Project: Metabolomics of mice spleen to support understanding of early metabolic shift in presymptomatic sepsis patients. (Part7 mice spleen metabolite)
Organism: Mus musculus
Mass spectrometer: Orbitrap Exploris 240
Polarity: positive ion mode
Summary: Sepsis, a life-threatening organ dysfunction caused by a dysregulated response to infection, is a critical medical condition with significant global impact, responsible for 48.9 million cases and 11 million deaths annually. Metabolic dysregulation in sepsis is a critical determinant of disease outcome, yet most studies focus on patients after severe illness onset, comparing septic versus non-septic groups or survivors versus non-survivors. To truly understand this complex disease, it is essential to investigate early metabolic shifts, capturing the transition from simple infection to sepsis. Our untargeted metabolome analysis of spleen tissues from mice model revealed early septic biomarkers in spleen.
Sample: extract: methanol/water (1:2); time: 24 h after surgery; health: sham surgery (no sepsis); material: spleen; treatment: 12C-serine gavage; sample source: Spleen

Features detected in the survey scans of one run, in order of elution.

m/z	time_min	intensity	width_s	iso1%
628.126	6.96	3.0e5	3	-
613.541	6.96	3.0e5	3	-
370.736	6.96	3.0e5	3	-
500.910	6.96	2.7e5	4	116
199.180	6.96	2.7e5	11	-
628.325	6.96	2.0e5	3	-
772.881	6.96	1.9e5	5	-
308.900	6.96	1.3e5	32	-
201.112	6.96	1.2e5	15	-
301.152	6.97	1.1e6	3	-
712.876	6.97	6.3e5	3	111
529.921	6.97	6.2e5	4	117
453.344	6.97	4.3e5	3	-
180.102	6.97	3.9e5	3	-
115.075	6.97	3.4e5	4	-
933.463	6.97	3.2e5	3	-
182.190	6.97	2.6e5	3	-
570.903	6.97	2.5e5	3	-
933.228	6.97	2.3e5	5	-
805.369	6.97	1.5e5	3	84
536.337	6.98	1.3e6	3	63
415.292	6.98	9.2e5	3	-
713.127	6.98	8.4e5	3	58
247.111	6.98	5.8e5	3	-
437.274	6.98	5.2e5	3	-
570.703	6.98	3.4e5	3	-
933.406	6.98	2.7e5	3	-
933.523	6.98	2.5e5	5	61
933.642	6.98	2.3e5	3	-
570.502	6.98	1.6e5	3	-
950.504	6.98	1.6e5	3	-
401.262	6.99	8.3e5	3	-
777.411	6.99	5.9e5	3	61
763.421	6.99	5.3e5	3	66
777.160	6.99	4.1e5	3	124
679.118	6.99	4.1e5	4	-
763.171	6.99	3.8e5	3	135
610.938	6.99	3.5e5	3	-
611.139	6.99	3.5e5	3	-
678.867	6.99	2.5e5	3	120
933.287	6.99	2.5e5	3	-
611.340	6.99	2.3e5	3	-
933.581	6.99	2.1e5	4	-
392.749	6.99	1.8e5	3	-
281.196	6.99	1.5e5	7	-
213.160	7.00	1.1e6	3	-
802.664	7.00	8.8e5	3	60
802.417	7.00	4.9e5	3	135
622.131	7.00	2.2e5	6	-
642.332	7.00	2.0e5	3	-
342.189	7.00	2.0e5	3	-
622.331	7.00	1.8e5	5	-
423.275	7.01	1.0e6	3	35
113.060	7.01	6.9e5	4	-
874.970	7.01	6.8e5	3	98
318.181	7.01	4.2e5	3	-
277.128	7.01	3.9e5	3	-
801.386	7.01	3.4e5	5	107
299.110	7.01	3.0e5	3	-
195.099	7.01	2.7e5	3	-
783.804	7.01	1.8e5	3	-
240.121	7.01	1.4e5	3	-
140.107	7.01	1.2e5	3	-
462.568	7.02	8.9e5	4	75
227.212	7.02	5.0e5	3	-
819.422	7.02	4.0e5	3	-
747.018	7.02	3.1e5	3	-
294.215	7.02	3.0e5	3	-
691.864	7.02	2.4e5	3	-
728.089	7.02	1.9e5	3	-
763.323	7.02	1.7e5	3	-
116.986	7.02	1.7e5	68	-
659.351	7.03	1.2e6	3	-
659.551	7.03	1.1e6	3	-
659.150	7.03	7.5e5	3	-
659.751	7.03	6.3e5	3	-
747.219	7.03	6.2e5	3	-
747.856	7.03	6.1e5	4	90
778.766	7.03	5.8e5	3	-
747.420	7.03	5.0e5	3	-
733.213	7.03	5.0e5	3	-
747.620	7.03	4.3e5	3	-
763.824	7.03	4.1e5	3	60
659.951	7.03	3.7e5	3	-
819.977	7.03	3.3e5	3	56
212.176	7.03	3.3e5	3	-
81.930	7.03	2.9e5	3	-
829.430	7.03	2.9e5	3	-
774.811	7.03	2.6e5	3	-
733.415	7.03	2.5e5	4	-
692.114	7.03	2.1e5	3	-
549.626	7.03	2.0e5	3	-
116.107	7.03	2.0e5	5	-
837.416	7.03	1.6e5	3	-
99.044	7.03	1.4e5	20	-
691.615	7.03	1.3e5	3	-
445.288	7.04	9.5e5	3	43
277.158	7.04	8.8e5	3	-
479.229	7.04	2.5e5	3	-
845.633	7.04	2.0e5	3	-
